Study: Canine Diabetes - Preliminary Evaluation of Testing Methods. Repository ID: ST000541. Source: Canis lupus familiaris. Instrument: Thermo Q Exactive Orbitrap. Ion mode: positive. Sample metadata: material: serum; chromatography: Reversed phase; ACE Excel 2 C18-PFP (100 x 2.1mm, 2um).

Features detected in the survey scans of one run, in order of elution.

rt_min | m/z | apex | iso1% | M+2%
7.50 | 89.5067 | 1.2e6 | - | -
7.50 | 83.5168 | 1.8e5 | - | -
7.50 | 95.0438 | 1.8e5 | - | -
7.51 | 102.0064 | 2.2e5 | - | -
7.51 | 229.1176 | 3.5e5 | 12 | -
7.52 | 97.9913 | 5.3e5 | - | -
7.52 | 218.0806 | 4.0e5 | 15 | -
7.52 | 194.1746 | 2.5e5 | - | -
7.52 | 131.1065 | 2.5e5 | - | -
7.52 | 94.5456 | 1.6e5 | - | -
7.52 | 89.5066 | 1.1e6 | - | -
7.52 | 349.1823 | 5.6e5 | 20 | -
7.52 | 197.1279 | 3.5e5 | 12 | 7
7.52 | 88.0757 | 2.3e5 | - | -
7.52 | 135.0620 | 1.6e5 | - | -
7.52 | 327.2002 | 3.6e5 | 21 | -
7.52 | 243.1822 | 2.2e5 | 38 | -
7.52 | 83.5168 | 1.7e5 | - | -
7.53 | 180.0991 | 2.5e5 | 11 | -
7.53 | 186.0183 | 1.5e5 | - | -
7.54 | 102.0077 | 1.7e5 | - | -
7.55 | 117.0908 | 2.1e5 | - | -
7.55 | 82.0221 | 4.9e5 | - | -
7.56 | 166.1435 | 2.3e5 | - | -
7.56 | 98.0135 | 1.7e5 | - | -
7.56 | 73.0648 | 2.2e5 | - | -
7.56 | 90.5067 | 1.6e5 | - | -
7.57 | 83.5168 | 1.8e5 | - | -
7.57 | 95.0438 | 1.7e5 | - | -
7.57 | 215.1249 | 1.7e5 | - | -
7.57 | 146.0597 | 9.1e5 | 9 | -
7.58 | 224.0910 | 2.5e5 | - | -
7.59 | 89.5066 | 1.1e6 | - | -
7.59 | 99.0138 | 3.0e5 | - | -
7.59 | 102.0607 | 2.2e5 | - | -
7.59 | 83.5169 | 1.8e5 | - | -
7.59 | 82.0221 | 4.8e5 | - | -
7.59 | 183.1125 | 2.7e5 | 10 | -
7.59 | 169.0855 | 1.8e5 | - | -
7.60 | 123.0487 | 2.5e5 | - | -
7.60 | 90.5067 | 1.5e5 | - | -
7.60 | 102.0065 | 1.8e5 | - | -
7.61 | 79.0178 | 6.6e5 | - | -
7.61 | 74.0231 | 3.3e5 | - | -
7.61 | 261.1220 | 2.5e5 | - | -
7.62 | 91.5237 | 1.7e5 | - | -
7.62 | 230.0973 | 1.2e6 | 19 | -
7.62 | 205.4006 | 4.9e5 | - | -
7.62 | 190.0837 | 3.3e5 | - | -
7.62 | 147.0664 | 2.4e5 | - | -
7.62 | 360.2010 | 2.1e5 | - | -
7.62 | 292.0673 | 1.9e5 | - | -
7.62 | 163.0520 | 1.3e6 | 15 | -
7.62 | 243.0528 | 8.6e5 | - | -
7.62 | 170.0602 | 5.6e5 | 15 | -
7.62 | 134.0930 | 3.3e5 | - | -
7.62 | 249.0599 | 2.8e5 | - | -
7.62 | 163.0946 | 2.1e5 | - | -
7.62 | 77.9986 | 1.9e5 | - | -
7.63 | 289.0490 | 1.2e6 | 14 | -
7.63 | 207.1100 | 1.1e6 | - | -
7.63 | 111.5407 | 1.0e6 | - | -
7.63 | 143.0722 | 9.0e5 | 11 | -
7.63 | 204.7907 | 7.5e5 | - | -
7.63 | 115.0532 | 6.5e5 | - | -
7.63 | 162.1098 | 5.4e5 | - | -
7.63 | 224.0703 | 4.2e5 | - | -
7.63 | 447.1323 | 3.7e5 | - | -
7.63 | 204.0902 | 3.5e5 | - | -
7.63 | 142.0648 | 3.1e5 | - | -
7.63 | 206.1764 | 2.4e5 | - | -
7.63 | 346.1542 | 1.7e5 | - | -
7.63 | 144.0806 | 1.2e6 | 16 | -
7.63 | 74.0235 | 9.3e5 | - | -
7.63 | 221.0923 | 5.7e5 | - | -
7.63 | 77.0379 | 2.7e5 | - | -
7.63 | 305.0206 | 2.1e5 | - | -
7.63 | 431.1679 | 1.7e5 | - | -
7.63 | 79.0178 | 8.8e5 | - | -
7.63 | 142.5389 | 3.7e5 | - | -
7.63 | 158.0595 | 2.4e5 | - | -
7.63 | 108.5363 | 2.3e5 | - | -
7.64 | 151.5442 | 6.0e5 | 28 | -
7.64 | 237.0861 | 2.7e5 | - | -
7.64 | 157.0758 | 2.4e5 | - | -
7.64 | 89.5066 | 1.1e6 | - | -
7.64 | 651.2220 | 1.8e5 | - | -
7.64 | 217.0963 | 1.2e6 | 14 | -
7.64 | 88.0232 | 2.9e5 | - | -
7.64 | 203.0822 | 1.7e5 | - | -
7.64 | 220.1163 | 1.7e5 | - | -
7.65 | 138.0547 | 5.7e5 | - | -
7.65 | 120.0443 | 4.2e5 | - | -
7.65 | 358.2059 | 1.9e5 | - | -
7.65 | 113.0354 | 3.1e5 | - | -
7.66 | 171.9925 | 6.1e5 | - | -
7.66 | 173.0298 | 5.0e5 | - | -
7.66 | 215.1248 | 2.7e5 | 11 | -
7.66 | 83.5168 | 1.8e5 | - | -
7.67 | 89.5066 | 1.1e6 | - | -
7.67 | 82.0221 | 5.5e5 | - | -
7.67 | 176.9716 | 1.6e5 | - | -
7.68 | 124.0755 | 2.5e5 | - | -
7.68 | 144.1016 | 1.6e5 | - | -
7.68 | 144.0435 | 1.5e5 | - | -
7.69 | 204.1226 | 2.2e5 | - | -
7.69 | 155.5282 | 1.6e5 | - | -
7.69 | 225.1227 | 8.3e5 | 12 | 2
7.69 | 226.1044 | 3.9e5 | 13 | -
7.69 | 264.1417 | 2.5e5 | 15 | -
7.69 | 90.5067 | 1.7e5 | - | -
7.69 | 83.5168 | 1.7e5 | - | -
7.69 | 82.5371 | 5.3e5 | - | -
7.69 | 261.1226 | 4.8e5 | 14 | -
7.70 | 393.2084 | 3.0e5 | 18 | -
7.70 | 371.2267 | 2.3e5 | 19 | -
7.70 | 82.0221 | 5.4e5 | - | -
7.70 | 83.5168 | 1.7e5 | - | -
7.71 | 103.0314 | 3.2e5 | - | -
7.71 | 152.5335 | 2.4e5 | - | -
7.72 | 243.1822 | 3.3e5 | 32 | -
7.73 | 83.5168 | 1.9e5 | - | -
7.73 | 111.1166 | 2.5e5 | 10 | -
7.74 | 89.5066 | 1.2e6 | - | -
7.74 | 174.1121 | 2.3e5 | 9 | -
7.74 | 82.0221 | 5.4e5 | - | -
7.75 | 77.9985 | 1.7e5 | - | -
7.75 | 295.1281 | 5.7e5 | 15 | 2
7.76 | 226.1044 | 3.2e5 | 14 | -
7.77 | 89.5066 | 1.2e6 | - | -
7.78 | 77.9985 | 1.6e5 | - | -
7.79 | 89.5067 | 1.2e6 | - | -
7.80 | 279.6855 | 2.7e5 | 40 | -
7.80 | 79.0178 | 4.6e5 | - | -
7.80 | 83.5169 | 2.0e5 | - | -
7.80 | 221.1693 | 1.7e5 | - | -
7.81 | 158.0961 | 6.2e5 | 13 | -
7.81 | 77.9985 | 1.6e5 | - | -
7.82 | 98.9842 | 2.4e5 | - | -
7.82 | 90.5067 | 1.7e5 | - | -
7.83 | 82.0221 | 6.1e5 | - | -
7.83 | 83.5169 | 1.9e5 | - | -
7.83 | 77.9985 | 1.6e5 | - | -
7.84 | 244.1537 | 1.9e5 | 17 | -
7.84 | 127.0753 | 1.8e5 | - | -
7.85 | 437.2349 | 1.8e5 | 18 | -
7.85 | 432.2796 | 8.7e5 | 21 | 4
7.86 | 141.0438 | 1.7e5 | - | -
7.86 | 267.1196 | 2.7e5 | 13 | -
7.87 | 92.5223 | 5.7e5 | - | -
7.87 | 209.0780 | 2.9e5 | 10 | -
7.87 | 169.0856 | 2.5e5 | 10 | -
7.87 | 83.5168 | 2.1e5 | - | -
7.87 | 204.1225 | 1.6e5 | - | -
7.87 | 204.0651 | 6.5e5 | 12 | -
7.87 | 79.0178 | 4.8e5 | - | -
7.87 | 160.0966 | 1.9e5 | - | -
7.87 | 90.5066 | 1.6e5 | - | -
7.88 | 114.0913 | 2.3e5 | - | -
7.88 | 186.0184 | 1.8e5 | - | -
7.88 | 180.0698 | 1.0e6 | 15 | -
7.88 | 168.5619 | 1.8e5 | - | -
7.88 | 77.9985 | 1.6e5 | - | -
7.89 | 102.0063 | 2.2e5 | - | -
7.91 | 89.5067 | 1.3e6 | - | -
7.91 | 90.5067 | 1.7e5 | - | -
7.92 | 289.1176 | 2.5e5 | 19 | -
7.92 | 83.5169 | 2.0e5 | - | -
7.93 | 216.1378 | 9.0e5 | 17 | -
7.94 | 82.0221 | 5.5e5 | - | -
7.95 | 265.1176 | 1.9e5 | 17 | -
7.96 | 90.5066 | 1.5e5 | - | -
7.96 | 192.1048 | 7.5e5 | 8 | 5
7.96 | 175.0785 | 2.3e5 | - | -
7.97 | 267.1197 | 2.5e5 | 16 | 18
7.97 | 77.9985 | 1.7e5 | - | -
7.97 | 91.5237 | 1.7e5 | - | -
7.97 | 89.5067 | 1.2e6 | - | -
7.97 | 82.0221 | 5.5e5 | - | -
7.97 | 305.0946 | 2.7e5 | 21 | -
7.98 | 176.0372 | 3.3e5 | 7 | -
7.98 | 224.0403 | 2.1e5 | 9 | 12
7.98 | 337.0885 | 1.6e5 | - | -
7.98 | 263.1020 | 7.5e5 | 14 | -
7.98 | 476.3058 | 4.8e5 | 22 | -
7.98 | 90.5066 | 1.6e5 | - | -
7.99 | 377.1446 | 2.7e5 | 23 | -
8.00 | 89.5066 | 1.2e6 | - | -
8.00 | 246.1693 | 8.6e5 | 11 | -
8.00 | 136.1118 | 2.0e5 | 11 | -
8.01 | 79.0178 | 4.5e5 | - | -
8.02 | 155.1175 | 4.0e5 | 10 | -
8.03 | 83.5168 | 1.9e5 | - | -
8.03 | 278.1379 | 3.9e5 | 17 | -
8.03 | 197.0781 | 1.6e5 | - | -
8.04 | 132.1016 | 2.2e5 | - | -
8.04 | 89.5066 | 1.2e6 | - | -
8.04 | 128.1067 | 7.6e5 | 8 | -
8.04 | 82.0221 | 5.7e5 | - | -
8.04 | 147.5595 | 5.2e5 | - | -
